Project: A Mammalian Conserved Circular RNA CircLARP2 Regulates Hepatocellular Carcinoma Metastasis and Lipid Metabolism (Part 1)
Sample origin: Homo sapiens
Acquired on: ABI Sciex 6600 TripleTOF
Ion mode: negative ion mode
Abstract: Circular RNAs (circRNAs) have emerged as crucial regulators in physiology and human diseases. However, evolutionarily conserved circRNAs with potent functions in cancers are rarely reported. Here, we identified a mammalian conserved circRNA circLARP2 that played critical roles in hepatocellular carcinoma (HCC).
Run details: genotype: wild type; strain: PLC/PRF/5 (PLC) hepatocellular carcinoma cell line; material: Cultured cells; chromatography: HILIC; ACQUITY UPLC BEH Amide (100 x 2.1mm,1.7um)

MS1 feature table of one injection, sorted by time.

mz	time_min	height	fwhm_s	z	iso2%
368.059	8.08	5.6e3	7	-	-
401.014	8.08	3.9e3	4	-	-
654.104	8.08	3.9e3	3	-	-
388.065	8.08	3.6e3	5	-	-
389.047	8.08	1.9e3	4	-	-
943.147	8.08	1.7e3	3	-	-
419.050	8.08	1.7e3	5	-	-
409.099	8.08	1.1e3	11	-	-
381.988	8.08	1.1e3	7	-	-
174.947	8.09	2.8e3	9	-	-
80.963	8.09	2.7e3	9	-	-
171.005	8.09	1.6e3	8	-	-
558.015	8.10	7.9e3	3	-	-
158.925	8.10	6.9e3	8	-	-
292.925	8.10	3.5e3	5	-	-
136.964	8.10	2.8e3	5	-	-
178.883	8.10	2.0e3	12	-	-
582.116	8.10	1.3e3	3	-	-
640.137	8.10	1.1e3	5	-	-
238.891	8.11	8.3e3	4	-	-
855.183	8.11	5.6e3	4	-	-
414.848	8.11	5.5e3	5	-	-
442.016	8.11	5.2e3	6	-	-
243.028	8.11	5.0e3	8	-	-
691.009	8.11	4.8e3	3	1	-
254.912	8.11	4.1e3	7	-	-
562.201	8.11	3.7e3	3	-	-
216.930	8.11	2.4e3	7	-	-
464.020	8.11	2.2e3	4	-	-
340.840	8.11	1.9e3	3	-	-
141.018	8.11	1.8e3	5	-	-
487.030	8.11	1.6e3	6	-	-
421.005	8.11	1.4e3	7	-	-
508.957	8.11	1.2e3	5	-	-
618.094	8.11	1.2e3	5	-	-
521.040	8.11	1.1e3	5	-	-
388.940	8.11	1.1e3	3	-	-
384.980	8.12	5.1e3	6	1	-
422.085	8.12	3.9e3	3	1	-
595.024	8.12	2.8e3	7	-	-
533.019	8.12	2.6e3	3	-	-
490.945	8.12	2.2e3	3	-	-
217.001	8.12	2.0e3	13	-	-
198.920	8.12	2.0e3	5	-	-
462.100	8.12	1.6e3	5	-	-
173.106	8.12	1.5e3	16	-	-
464.949	8.12	1.5e3	3	-	-
324.029	8.12	1.3e3	12	-	-
79.956	8.12	1.2e3	5	-	-
184.035	8.12	1.1e3	5	-	-
504.944	8.13	3.9e3	5	-	-
254.915	8.13	3.6e3	7	-	-
595.016	8.13	3.1e3	7	-	-
295.988	8.13	2.7e3	9	-	-
886.114	8.13	2.6e3	5	-	-
404.129	8.13	2.5e3	5	-	-
398.023	8.13	1.8e3	7	-	-
588.926	8.13	1.5e3	3	-	-
524.918	8.13	1.4e3	5	-	-
523.053	8.13	1.2e3	7	-	-
416.971	8.14	3.9e3	5	-	-
78.718	8.14	2.1e3	13	-	-
522.043	8.14	1.5e3	7	-	-
1130.459	8.14	1.3e3	3	1	-
305.014	8.14	1.2e3	4	-	-
443.052	8.14	1.2e3	5	-	-
742.069	8.15	4.6e3	4	1	-
515.160	8.15	2.9e3	3	-	-
918.337	8.15	2.5e3	3	-	-
447.130	8.15	1.7e3	5	-	-
535.036	8.15	1.2e3	8	-	-
476.093	8.15	1.2e3	4	-	-
296.981	8.16	9.8e3	11	-	-
145.097	8.16	8.1e3	3	-	-
567.053	8.16	1.9e3	7	-	-
131.080	8.16	1.7e3	9	-	-
330.061	8.16	1.4e3	7	-	-
997.937	8.16	1.2e3	3	-	-
433.111	8.16	1.1e3	7	-	-
171.138	8.16	1.1e3	31	-	-
497.099	8.18	7.2e3	4	-	-
479.145	8.18	6.6e3	3	1	-
966.273	8.18	4.4e3	4	1	-
342.516	8.18	3.6e3	2	-	-
424.071	8.18	2.1e3	5	-	-
428.074	8.18	1.7e3	7	-	-
609.085	8.18	1.4e3	7	-	-
475.986	8.19	2.1e3	7	-	-
406.995	8.19	1.9e3	5	-	-
767.248	8.19	1.2e3	3	-	-
304.063	8.20	3.0e3	12	-	-
540.050	8.20	2.5e3	6	-	-
328.046	8.20	1.7e3	5	-	-
338.050	8.20	1.7e3	8	-	-
347.059	8.20	1.6e3	14	-	-
948.349	8.20	1.6e3	3	1	-
272.086	8.20	1.5e3	10	-	-
467.091	8.20	1.1e3	8	1	-
378.013	8.21	2.9e3	11	-	-
305.069	8.21	1.8e3	5	-	-
533.170	8.21	1.6e3	3	-	-
293.995	8.21	1.2e3	5	-	-
932.351	8.22	2.2e3	3	-	-
842.123	8.22	1.5e3	8	1	-
306.076	8.22	1.3e3	13	-	-
561.079	8.23	1.9e3	13	-	-
659.054	8.23	1.3e3	10	-	-
887.100	8.23	1.1e3	5	-	-
323.031	8.24	4.7e3	5	-	-
744.141	8.24	3.2e3	9	-	-
85.031	8.24	2.1e3	7	-	-
217.007	8.24	1.8e3	10	-	-
1025.184	8.24	1.2e3	11	1	-
171.141	8.24	1.1e3	8	-	-
122.985	8.25	4.0e3	15	-	-
241.059	8.25	4.0e3	18	-	-
67.019	8.25	1.3e3	14	-	-
1110.286	8.25	1.2e3	13	-	-
293.999	8.25	1.1e3	6	-	-
426.081	8.27	7.9e3	15	-	-
133.014	8.27	4.4e3	97	-	-
130.998	8.27	2.0e3	22	-	-
927.213	8.27	1.9e3	13	1	25
1012.303	8.27	1.8e3	11	1	-
328.163	8.28	1.8e3	17	-	-
740.187	8.28	1.7e3	4	1	-
170.046	8.28	1.4e3	17	-	-
990.357	8.28	1.1e3	3	-	-
380.015	8.29	9.7e3	8	1	-
646.172	8.29	4.9e3	11	-	-
744.147	8.29	2.7e3	11	1	-
147.029	8.29	2.5e3	13	1	-
85.029	8.29	2.2e3	16	-	-
190.427	8.29	1.6e3	26	-	-
829.235	8.30	3.5e3	11	1	-
608.210	8.30	3.3e3	11	-	-
463.100	8.30	3.0e3	15	1	-
628.158	8.30	2.4e3	9	-	-
976.338	8.30	1.7e3	4	-	-
248.022	8.30	1.3e3	23	-	-
646.165	8.31	5.3e3	9	-	-
244.059	8.31	3.7e3	17	1	-
791.278	8.31	1.6e3	9	1	-
1195.371	8.31	1.2e3	11	1	21
129.018	8.32	5.6e3	20	-	-
296.037	8.32	3.0e3	26	-	-
131.082	8.32	1.6e3	34	-	-
145.098	8.33	9.8e3	27	-	-
929.307	8.33	2.8e3	3	-	-
1128.332	8.33	2.5e3	5	1	-
87.009	8.33	2.2e3	19	-	-
869.281	8.34	1.8e3	3	1	-
221.059	8.36	7.7e3	30	-	-
154.999	8.36	1.1e3	20	-	-
428.077	8.36	1.1e3	16	-	-
239.015	8.37	4.1e3	43	1	-
338.988	8.37	2.7e3	12	-	-
120.012	8.39	1.1e3	19	-	-
147.030	8.42	1.6e3	34	-	-
482.100	8.43	3.3e3	5	1	-
1091.358	8.45	1.6e3	5	1	-
1031.333	8.45	1.4e3	4	1	-
173.104	8.46	1.7e3	26	1	-
545.169	8.46	1.4e3	5	-	-
646.172	8.47	1.4e3	5	-	-
259.023	8.47	1.3e3	25	-	-
204.032	8.51	1.9e3	24	-	-
626.200	8.52	3.1e3	5	2	-
485.199	8.52	1.1e3	14	1	-
596.187	8.53	1.6e3	3	2	-
1193.382	8.53	1.2e3	3	1	21
482.101	8.57	5.0e3	23	-	-
296.980	8.57	2.5e3	4	-	-
608.079	8.57	2.1e3	19	-	-
304.062	8.57	1.1e3	8	-	-
707.226	8.59	4.5e3	3	2	-
677.220	8.59	2.3e3	4	2	-
698.221	8.59	1.2e3	4	2	-
579.025	8.61	1.3e3	13	-	-
677.716	8.61	1.3e3	6	-	-
426.080	8.63	3.6e3	16	-	-
788.754	8.63	1.7e3	3	-	-
788.262	8.63	1.5e3	6	1	-
758.248	8.63	1.4e3	5	2	-
779.250	8.63	1.1e3	2	-	-
346.056	8.66	4.7e3	28	-	-
293.996	8.66	2.6e3	18	-	-
540.053	8.66	1.2e3	19	1	-
483.106	8.67	1.1e3	7	-	-
184.983	8.68	1.2e3	6	-	-
248.024	8.71	1.3e3	19	-	-
236.903	8.72	2.9e3	29	1	-
515.292	8.72	1.4e3	6	-	-
87.009	8.72	1.2e3	30	-	-
217.004	8.72	2.4e3	20	-	-
350.104	8.74	4.2e3	5	-	-
61.017	8.74	2.6e3	11	-	-
254.913	8.74	1.6e3	22	-	-
385.004	8.74	1.2e3	6	-	-
94.980	8.74	1.8e3	28	-	-
